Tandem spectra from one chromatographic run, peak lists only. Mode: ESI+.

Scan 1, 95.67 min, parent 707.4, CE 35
m/z	relative abundance
535.3	999
688.6	708
429.2	449
278.0	364
661.3	349
649.5	266
675.3	255
677.4	242
689.7	208
416.4	187
648.9	182
415.3	170
670.6	164
359.4	150
633.5	150
349.6	141
671.5	137
603.0	136
219.2	115
485.2	115
533.6	112
544.5	111
211.2	110
565.2	104
487.2	99
406.2	98
475.1	96
575.3	96

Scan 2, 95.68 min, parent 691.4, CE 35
m/z	relative abundance
519.3	999
413.2	178
520.4	67

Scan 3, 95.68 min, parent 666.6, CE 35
m/z	relative abundance
287.1	999
649.5	684
535.1	552
650.5	243
631.4	227
651.2	215
337.3	192
636.7	183
626.4	156
429.0	154
547.4	151
585.4	134
385.3	119
365.3	118
311.4	116
467.6	111
521.4	108
606.4	102
465.2	94
582.1	87
415.2	87
419.3	87
317.1	84
621.1	83
639.4	83
461.2	83
538.2	81
221.1	81

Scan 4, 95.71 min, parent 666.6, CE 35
m/z	relative abundance
287.1	999
648.3	977
609.4	668
649.4	466
610.4	445
309.3	353
311.0	348
605.2	304
554.7	304
553.7	292
467.0	281
630.7	278
495.4	258
603.4	232
535.2	222
525.7	205
592.1	189
494.3	175
617.5	170
477.2	162
620.3	161
580.3	161
416.2	139
622.4	136
650.0	135
449.4	134
579.3	134
501.5	133

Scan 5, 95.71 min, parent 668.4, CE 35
m/z	relative abundance
387.2	999
650.4	258
649.5	207
283.3	107
573.7	81
651.6	76
618.9	47
600.7	46
332.3	45
445.2	45
492.5	42
436.0	41
337.3	40
621.8	40
605.5	39
320.4	39
380.8	38
491.3	36
536.2	34
625.8	34
378.3	33
371.2	33
202.3	33
312.5	32
327.0	31
523.5	31
383.2	30
288.2	30

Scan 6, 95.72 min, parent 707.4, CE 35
m/z	relative abundance
535.3	999
688.5	666
689.4	423
646.8	287
521.3	267
429.4	242
473.0	223
355.2	197
707.0	188
648.0	165
425.6	162
671.4	155
405.4	148
514.8	147
428.7	144
675.4	141
487.4	140
253.0	124
659.5	121
605.7	120
633.3	118
655.0	117
599.1	113
670.3	108
415.3	105
642.4	105
661.0	104
417.3	103

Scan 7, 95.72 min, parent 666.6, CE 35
m/z	relative abundance
287.1	999
535.1	754
649.0	497
649.7	397
620.4	253
618.4	236
444.9	218
429.2	212
623.6	203
341.1	199
631.2	191
509.4	162
551.0	153
393.0	141
541.6	141
492.1	138
311.1	138
274.4	124
475.1	116
325.6	115
607.3	113
288.3	109
317.5	107
415.2	102
309.4	101
397.1	99
653.0	98
535.8	97

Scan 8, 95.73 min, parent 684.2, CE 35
m/z	relative abundance
428.9	999
341.1	539
355.1	317
625.5	63
665.2	53
266.9	53
666.0	49
445.0	49
325.1	34
358.9	34
667.4	30
220.9	29
207.1	29
358.2	29
250.9	27
371.2	26
648.8	22
643.3	21
281.0	19
269.1	19
627.2	16
222.8	16
489.0	16
635.1	15
647.5	14
642.4	13
490.4	13
373.5	13

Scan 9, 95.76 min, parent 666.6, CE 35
m/z	relative abundance
287.0	999
535.1	611
648.7	498
610.1	485
649.7	476
477.2	391
620.2	343
465.3	329
648.1	291
461.4	260
480.5	235
344.9	219
630.4	211
275.3	210
617.5	206
610.8	202
607.4	195
609.5	193
633.1	193
608.4	185
493.5	177
536.4	176
459.0	170
309.3	161
581.3	148
521.4	147
545.2	147
484.4	140

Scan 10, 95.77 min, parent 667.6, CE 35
m/z	relative abundance
649.4	999
535.2	847
287.0	793
341.3	367
650.4	336
411.1	268
637.5	267
429.2	235
621.9	232
631.4	223
499.5	212
607.4	210
606.4	151
621.3	148
622.8	146
305.3	144
555.4	144
551.2	140
605.2	140
537.3	136
370.9	135
581.3	130
437.5	126
386.9	125
593.5	119
357.0	108
579.2	106
335.5	102

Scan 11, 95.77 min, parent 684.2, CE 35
m/z	relative abundance
429.0	999
341.0	567
355.1	226
325.0	74
267.1	57
625.4	53
281.1	43
665.4	40
358.8	31
444.9	26
221.0	23
222.8	22
207.0	22
358.0	20
667.2	17
649.4	16
666.3	15
642.3	13
634.4	12
373.3	12
251.0	12
429.9	11
643.1	10

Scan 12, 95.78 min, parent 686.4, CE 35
m/z	relative abundance
490.4	999
432.1	422
634.4	364
489.3	289
430.1	260
431.1	231
342.1	194
344.0	172
508.5	131
669.7	125
472.4	122
343.1	101
471.3	92
429.0	87
507.6	86
652.5	79
269.0	69
341.1	68
633.3	62
668.8	62
539.6	54
538.3	50
492.1	49
279.4	48
328.1	44
398.5	43
659.3	43
356.2	42

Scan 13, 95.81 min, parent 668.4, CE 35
m/z	relative abundance
387.2	999
650.4	105
622.3	57
283.2	53
649.5	53
287.2	50
369.4	49
631.4	41
610.5	34
614.4	32
571.0	29
461.4	29
385.5	28
636.9	27
587.3	25
573.4	24
582.2	24
596.4	23
584.8	23
450.4	22
497.5	22
651.6	21
586.1	21
435.1	21
510.6	20
633.4	19
349.1	18
629.4	17

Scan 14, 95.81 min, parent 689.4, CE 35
m/z	relative abundance
670.9	999
491.3	647
639.5	376
406.4	282
509.4	280
653.4	276
635.3	242
490.4	223
433.2	202
631.6	199
547.0	190
489.5	184
671.8	179
661.9	174
642.7	172
610.4	172
652.5	162
575.4	126
411.3	123
607.0	120
339.3	119
587.8	111
391.1	101
660.7	100
363.4	100
213.1	100
473.8	97
445.5	97

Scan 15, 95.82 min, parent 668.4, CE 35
m/z	relative abundance
388.3	999
387.2	787
651.5	343
609.4	222
327.2	170
435.2	155
639.2	155
565.3	152
650.5	140
521.3	137
311.4	131
634.3	125
637.4	124
453.4	117
390.1	117
633.5	112
423.0	97
551.3	96
357.2	93
257.3	90
462.6	80
539.6	80
581.6	79
469.5	79
487.4	77
556.5	75
636.4	75
608.6	71

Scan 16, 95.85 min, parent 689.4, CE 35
m/z	relative abundance
670.4	999
671.5	987
491.4	772
434.0	692
424.9	581
330.9	549
433.3	530
509.3	447
547.5	426
503.1	393
635.5	383
628.3	308
644.7	302
551.2	265
432.2	264
645.4	239
406.7	231
490.8	216
655.0	213
337.4	205
505.4	194
445.5	179
401.7	164
369.4	163
489.4	160
647.1	148
263.3	147
383.1	137

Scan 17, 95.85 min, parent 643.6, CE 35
m/z	relative abundance
335.3	999
336.4	343
625.4	189
607.7	86
389.0	75
247.3	72
437.6	69
333.3	54
471.2	50
541.6	48
382.4	47
237.0	46
429.1	46
309.3	44
219.2	42
367.3	42
611.1	36
421.2	36
430.1	35
643.6	35
337.5	34
561.3	33
626.3	32
293.2	31
584.3	31
599.8	31
226.4	28
416.9	26

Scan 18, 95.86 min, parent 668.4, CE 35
m/z	relative abundance
388.2	999
651.4	916
387.2	466
627.2	262
650.5	185
583.4	132
311.3	113
609.3	112
649.4	111
624.6	110
581.8	97
329.3	90
233.9	87
637.6	85
652.6	85
610.2	84
369.3	83
577.5	83
537.2	80
247.2	78
307.2	72
290.2	68
458.5	62
291.5	61
489.3	61
535.6	61
633.9	61
359.6	60

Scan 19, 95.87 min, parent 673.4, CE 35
m/z	relative abundance
409.3	999
427.2	53
655.3	41
287.1	32
654.7	30
615.3	24
614.2	13
528.7	12

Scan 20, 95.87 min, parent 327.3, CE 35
m/z	relative abundance
310.3	999
282.2	79
309.7	70
250.3	66
292.3	46
214.2	38
129.8	35
129.0	31
228.2	31
249.2	25
213.0	24
144.0	24
227.3	22
157.8	21
96.9	19
268.3	19
200.1	17
170.0	17
155.0	16
143.0	16
111.0	15
94.9	14
297.0	13
145.0	13
240.2	13
132.0	12
254.0	11
119.0	11

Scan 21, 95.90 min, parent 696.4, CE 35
m/z	relative abundance
664.3	999
429.0	740
665.3	239
677.6	190
660.7	110
646.3	71
321.3	65
415.1	58
678.5	58
650.2	55
309.2	53
663.6	47
351.1	46
323.4	40
225.0	35
517.8	34
653.5	33
661.8	33
449.4	28
480.9	26
307.4	25
233.3	24
696.5	24
507.5	23
483.4	22
473.4	22
634.7	22
397.4	22

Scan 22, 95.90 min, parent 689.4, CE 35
m/z	relative abundance
670.4	999
406.3	566
671.5	558
491.4	532
490.4	453
503.3	428
639.3	402
613.6	357
425.3	297
343.1	271
336.1	253
643.6	243
341.2	205
548.4	204
353.3	199
381.5	196
642.7	191
431.9	189
619.2	176
508.1	175
434.0	170
344.2	165
351.3	164
603.5	145
393.6	145
510.2	139
509.0	139
629.3	138

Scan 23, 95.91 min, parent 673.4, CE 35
m/z	relative abundance
409.3	999
655.2	75
427.3	67
287.1	60
604.3	20
656.2	18
583.3	18
615.4	18
641.1	16
351.5	16
410.3	15
627.3	14
581.4	13
654.2	13
597.3	13
457.3	12
542.8	11

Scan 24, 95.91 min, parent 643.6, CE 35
m/z	relative abundance
335.3	999
625.3	492
336.4	349
626.2	183
308.5	122
337.6	86
553.0	76
607.4	68
611.5	67
455.3	56
334.1	49
307.5	48
594.5	47
223.0	43
296.9	42
523.6	40
351.1	40
599.7	39
391.3	39
471.4	39
398.5	38
293.3	37
555.0	37
497.6	36
536.1	35
551.3	35
583.5	32
451.2	31

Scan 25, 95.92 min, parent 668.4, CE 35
m/z	relative abundance
388.2	999
387.2	679
651.4	552
283.2	439
650.7	365
595.3	299
191.2	240
633.5	216
413.3	157
523.3	153
411.5	146
634.4	144
609.3	142
637.1	129
623.4	117
287.1	113
425.3	110
562.7	104
640.5	100
236.2	89
626.5	85
599.5	81
582.2	79
517.4	76
488.8	75
334.8	75
620.4	74
311.4	71

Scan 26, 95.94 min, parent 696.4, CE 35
m/z	relative abundance
664.2	999
429.1	963
665.4	270
677.8	148
647.4	106
661.1	102
678.7	95
648.7	62
411.1	59
350.8	52
659.6	50
636.1	41
321.1	38
649.7	36
414.9	34
441.1	29
679.5	29
243.2	28
400.3	27
392.9	27
424.6	27
451.5	25
627.3	24
579.0	23
612.5	22
233.3	21
503.3	21
521.6	19

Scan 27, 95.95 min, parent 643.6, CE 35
m/z	relative abundance
335.4	999
336.5	386
625.7	365
308.6	73
602.4	71
612.6	61
536.5	60
265.2	40
596.7	38
207.1	37
370.2	31
484.8	30
337.6	30
607.5	30
251.2	29
287.3	28
532.4	27
237.5	27
371.5	27
583.0	25
495.4	25
481.3	24
317.3	24
543.0	24
614.6	22
624.9	22
437.4	22
307.3	21

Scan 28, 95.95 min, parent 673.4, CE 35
m/z	relative abundance
409.3	999
655.4	92
654.5	82
427.4	69
287.2	39
599.3	26
656.8	20
411.5	19
636.9	17
568.8	16
615.6	16
410.2	14
627.3	13
261.2	13
234.3	12
597.1	11
413.0	10
563.2	10

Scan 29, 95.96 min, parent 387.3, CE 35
m/z	relative abundance
134.9	999
144.9	904
369.4	615
126.9	557
243.1	512
225.1	439
368.8	408
150.9	243
321.1	201
118.9	135
279.3	117
303.2	89
386.9	83
255.1	80
309.3	75
132.9	75
327.3	71
313.2	61
205.1	54
223.3	52
275.0	52
108.8	49
289.5	42
259.0	40
371.2	38
124.9	38
299.2	38
207.2	38

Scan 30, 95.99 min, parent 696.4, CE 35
m/z	relative abundance
429.1	999
664.2	987
665.4	290
661.2	135
428.4	88
660.0	72
678.5	65
663.1	64
411.2	60
653.1	58
677.5	57
351.2	53
456.2	39
321.1	33
414.8	33
309.2	31
635.5	30
629.5	30
633.5	29
243.6	28
233.0	28
556.3	26
646.4	25
640.4	25
570.6	24
504.4	24
393.1	24
648.7	23

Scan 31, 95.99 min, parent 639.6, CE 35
m/z	relative abundance
621.4	999
389.2	762
622.3	482
406.8	270
611.6	228
369.3	223
387.2	99
371.4	93
579.4	71
350.5	64
597.6	63
523.4	63
578.4	50
607.6	49
399.0	46
379.3	45
204.7	39
565.3	39
580.1	37
409.2	37
383.3	36
219.0	32
504.9	31
563.4	31
249.2	30
553.4	30
405.1	30
590.0	28

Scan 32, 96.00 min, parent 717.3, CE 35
m/z	relative abundance
698.6	999
699.4	317
657.4	252
666.3	217
681.3	195
700.3	195
685.0	172
667.4	158
631.3	151
256.3	150
679.4	140
521.2	136
652.4	132
367.1	128
321.9	124
675.6	123
671.7	113
313.1	102
599.4	102
250.9	98
285.4	94
203.3	82
305.2	82
361.1	78
475.2	75
627.6	71
433.9	71
493.4	66

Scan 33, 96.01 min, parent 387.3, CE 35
m/z	relative abundance
134.9	999
369.2	718
145.0	613
126.9	500
225.1	418
150.9	240
243.3	214
351.3	122
320.3	122
118.9	118
321.4	101
133.0	96
255.1	72
137.0	71
271.0	60
172.9	54
327.1	48
275.1	46
156.9	46
234.9	44
346.0	41
285.0	40
299.6	40
251.0	38
183.9	36
187.1	36
325.5	33
329.3	33

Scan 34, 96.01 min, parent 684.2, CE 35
m/z	relative abundance
430.1	999
429.1	917
341.0	589
342.0	369
355.1	226
356.0	154
325.1	138
326.0	96
643.2	85
358.8	81
667.5	80
666.7	79
625.5	79
626.4	77
267.0	56
250.8	41
359.7	37
446.0	35
206.9	32
668.3	30
282.2	29
220.9	25
644.3	25
422.6	23
283.5	23
522.2	22
280.8	21
268.2	21

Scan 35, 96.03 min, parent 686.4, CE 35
m/z	relative abundance
489.4	999
431.1	791
429.0	454
341.0	393
343.0	368
430.0	356
633.4	290
507.4	184
471.4	142
357.1	115
355.1	104
342.0	101
229.2	94
668.6	86
335.3	67
356.1	67
358.6	53
360.7	48
626.3	48
325.2	48
651.1	46
397.5	45
327.0	44
269.1	41
667.5	40
221.0	33
359.8	33
283.2	31

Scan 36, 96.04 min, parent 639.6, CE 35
m/z	relative abundance
389.3	999
406.9	973
621.3	790
622.4	625
611.3	382
371.2	359
387.2	304
369.3	201
186.9	186
551.2	133
579.3	130
607.7	91
449.5	88
439.2	87
593.2	85
362.9	81
597.2	76
639.3	75
479.2	74
219.2	59
493.1	59
307.2	56
425.2	56
215.0	53
554.3	53
205.0	52
373.1	52
603.4	50

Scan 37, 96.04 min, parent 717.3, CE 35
m/z	relative abundance
698.5	999
699.4	642
659.6	315
629.2	175
463.2	174
377.4	147
701.5	145
343.3	126
655.3	116
667.3	116
671.1	116
519.5	104
449.2	103
559.6	93
685.9	92
650.5	89
643.1	88
642.2	88
283.3	88
652.9	86
503.5	84
539.7	77
639.5	76
407.5	72
654.5	72
327.1	70
443.4	66
587.0	66

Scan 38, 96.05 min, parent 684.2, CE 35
m/z	relative abundance
429.0	999
430.1	999
341.1	594
342.1	402
355.0	216
625.5	200
356.2	182
325.1	77
643.1	67
221.2	54
666.8	53
666.2	52
359.5	49
326.0	48
358.7	42
250.9	41
648.5	37
266.9	33
626.5	30
268.0	28
445.6	27
295.0	24
401.2	23
667.5	23
542.6	22
568.6	19
282.3	19
281.0	19

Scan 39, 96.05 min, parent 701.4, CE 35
m/z	relative abundance
469.2	999
451.3	741
470.4	123
489.3	120
683.0	114
683.6	91
657.3	91
335.4	90
409.5	59
345.1	52
641.4	49
490.6	42
655.2	42
430.3	41
507.4	40
273.0	37
379.3	36
228.9	30
665.5	27
452.3	26
669.1	25
431.0	21
391.2	20
397.5	20
465.3	18
528.1	18
616.4	17
471.4	16

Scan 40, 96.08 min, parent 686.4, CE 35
m/z	relative abundance
489.4	999
430.9	719
428.9	437
343.0	298
430.0	220
341.1	204
507.4	178
633.4	167
335.3	154
342.1	150
357.1	118
471.4	116
626.4	99
229.0	98
355.3	91
651.2	90
669.0	61
668.1	47
356.2	45
644.4	44
267.2	44
643.7	42
325.2	39
281.0	36
251.0	32
327.0	31
597.3	31
449.3	30

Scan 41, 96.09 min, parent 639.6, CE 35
m/z	relative abundance
621.4	999
389.2	902
407.0	409
622.4	342
387.1	264
611.5	242
371.3	215
369.2	93
221.1	78
579.4	71
442.7	69
581.1	68
567.1	59
219.1	58
329.0	57
205.0	56
481.1	54
471.5	51
607.4	51
596.2	48
345.2	48
610.5	46
551.3	46
509.2	45
419.3	44
395.1	43
226.9	40
593.6	40

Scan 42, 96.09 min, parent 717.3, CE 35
m/z	relative abundance
698.3	999
699.3	931
700.4	420
649.0	366
671.5	335
617.7	312
480.3	304
663.6	300
701.6	299
642.9	296
681.4	254
315.4	226
545.4	214
667.0	199
628.4	181
448.4	179
603.2	164
208.9	160
299.2	156
656.6	133
614.4	133
613.2	130
612.5	127
434.4	127
659.5	126
212.3	121
680.4	120
472.6	119

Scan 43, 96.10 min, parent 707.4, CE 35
m/z	relative abundance
689.5	999
671.1	658
661.3	592
611.5	342
385.2	282
535.3	277
473.4	247
634.9	239
505.5	236
392.5	217
688.5	211
560.7	208
474.7	200
360.2	188
577.3	187
417.3	184
418.4	179
423.2	178
647.8	176
249.2	172
675.5	166
674.6	158
687.1	158
409.5	158
658.4	154
673.7	147
253.4	145
559.1	144

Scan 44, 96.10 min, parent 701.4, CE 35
m/z	relative abundance
469.3	999
451.3	571
489.4	191
490.3	146
683.4	100
682.6	97
470.4	91
379.4	91
229.1	89
455.2	50
647.4	45
335.4	44
273.2	41
452.3	38
665.5	37
243.0	35
615.1	34
609.1	33
366.9	33
640.1	32
611.6	29
507.4	29
443.4	26
391.4	25
601.9	25
484.2	24
521.2	24
255.0	23

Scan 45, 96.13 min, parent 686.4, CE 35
m/z	relative abundance
489.3	999
431.1	688
429.0	318
471.4	254
343.1	220
430.0	200
507.4	187
341.0	164
633.4	140
342.1	140
357.2	103
335.3	98
229.2	94
359.1	67
651.4	64
355.0	62
626.4	60
360.6	58
667.5	51
221.0	44
325.1	43
668.3	39
355.9	39
506.6	38
213.2	33
327.0	32
280.7	29
326.0	28

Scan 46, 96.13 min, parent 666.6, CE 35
m/z	relative abundance
649.3	999
287.0	730
535.1	679
429.0	275
417.2	192
608.8	176
593.3	160
311.1	159
469.6	130
579.3	124
419.3	115
288.4	114
650.4	112
481.3	109
624.6	101
355.0	99
457.3	98
370.5	97
387.5	95
550.3	95
271.1	92
547.2	91
555.6	85
581.3	83
449.3	76
337.1	75
408.7	75
607.5	71

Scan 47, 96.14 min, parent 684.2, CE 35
m/z	relative abundance
429.0	999
341.0	575
355.1	185
325.1	72
358.3	48
359.0	45
267.0	44
444.9	38
625.6	33
665.3	31
221.1	28
666.4	28
281.3	18
488.9	18
642.8	16
285.1	14
249.0	12
648.4	12
667.1	11
625.0	11
381.8	11
313.9	10
365.3	10

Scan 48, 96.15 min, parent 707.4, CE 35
m/z	relative abundance
689.4	999
688.3	424
393.9	205
449.6	183
666.3	170
535.2	168
441.5	151
663.4	143
429.1	128
577.4	126
591.2	122
633.1	119
427.0	119
649.3	112
651.1	112
707.6	108
220.0	94
402.0	92
594.2	92
419.5	83
455.1	83
675.4	79
309.2	77
493.2	77
636.3	76
270.9	71
603.5	70
349.7	67

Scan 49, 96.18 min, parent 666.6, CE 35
m/z	relative abundance
648.5	999
287.1	681
610.4	659
635.6	520
631.0	486
609.3	424
392.4	422
599.5	378
507.4	378
625.6	350
479.1	342
642.3	321
404.3	301
494.3	242
646.1	241
570.1	232
467.5	228
552.4	225
358.1	210
647.8	209
618.4	205
414.0	193
535.4	193
319.4	182
437.2	173
478.5	169
592.3	160
595.8	155

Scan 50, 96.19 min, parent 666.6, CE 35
m/z	relative abundance
287.0	999
649.8	841
649.1	578
429.0	551
607.4	469
635.0	466
535.1	443
507.3	390
388.1	330
642.9	316
253.0	301
605.6	268
551.0	262
622.8	255
368.1	230
235.0	223
421.4	218
637.5	211
593.5	209
472.9	208
467.4	182
547.4	179
415.1	179
453.2	172
537.3	170
651.1	160
217.3	155
498.9	153

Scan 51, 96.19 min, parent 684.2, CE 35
m/z	relative abundance
429.0	999
341.0	554
355.1	228
325.0	65
267.0	52
625.5	51
358.4	51
221.1	36
281.1	21
371.0	21
401.2	20
251.0	20
373.2	20
445.0	17
207.0	16
665.3	16
666.4	14
298.9	11
667.5	11
359.1	11
609.4	11
295.0	11
512.7	11

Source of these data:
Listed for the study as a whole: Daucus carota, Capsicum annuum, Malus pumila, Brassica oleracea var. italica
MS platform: LTQ-FT (Thermo Fisher Scientific)
Sample: organism: Capsicum annuum; tissue: fruit; isolate: KDRI2022_SE62_KP008
Dataset: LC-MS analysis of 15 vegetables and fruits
